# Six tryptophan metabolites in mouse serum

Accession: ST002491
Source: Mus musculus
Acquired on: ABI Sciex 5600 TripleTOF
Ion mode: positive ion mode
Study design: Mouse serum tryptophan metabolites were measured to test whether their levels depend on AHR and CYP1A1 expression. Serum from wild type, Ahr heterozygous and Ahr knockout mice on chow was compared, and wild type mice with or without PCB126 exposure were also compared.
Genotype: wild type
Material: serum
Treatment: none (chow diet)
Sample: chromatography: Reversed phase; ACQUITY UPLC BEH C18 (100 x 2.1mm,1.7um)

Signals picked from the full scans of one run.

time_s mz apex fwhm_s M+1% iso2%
798 353.2282 6.0e3 16 - -
800 257.1741 1.3e4 10 - -
803 380.2543 4.3e4 8 - -
803 790.5607 1.9e3 18 - -
806 838.5464 1.7e3 16 - -
808 468.3059 8.0e4 16 - -
808 500.2745 1.6e4 10 - -
808 792.5525 4.3e3 34 72 -
808 476.2761 4.3e3 18 - -
808 762.5784 2.6e3 52 - -
808 756.1596 1.9e3 26 - -
808 842.5458 1.7e3 10 - -
811 542.3217 2.9e5 8 32 -
811 807.5690 2.9e5 34 - -
811 518.3218 5.0e4 13 29 -
811 564.3029 2.6e4 8 - -
811 854.5611 1.8e3 52 - -
811 524.2701 1.6e3 18 - -
813 540.3042 6.1e3 13 - -
813 787.5903 2.0e3 28 - -
816 806.5661 2.8e5 49 - -
816 780.5476 2.5e4 57 53 -
816 828.5470 2.0e4 57 - -
816 804.5472 5.1e3 54 - -
816 478.3269 4.7e3 34 31 -
816 830.5569 4.2e3 57 - -
816 890.7637 2.9e3 60 - -
816 538.4207 2.4e3 16 - -
816 431.7472 1.8e3 39 - -
816 819.5929 1.8e3 18 - -
816 841.3376 1.5e3 36 - -
816 408.2481 1.5e3 41 - -
816 810.5271 1.5e3 41 142 -
816 408.7466 1.5e3 57 62 -
816 878.5622 1.5e3 16 - -
816 891.8123 1.5e3 49 - -
819 759.5698 4.3e5 31 - -
819 512.3317 2.1e4 10 - -
819 768.5822 3.3e3 28 - -
819 744.5831 1.8e3 18 - -
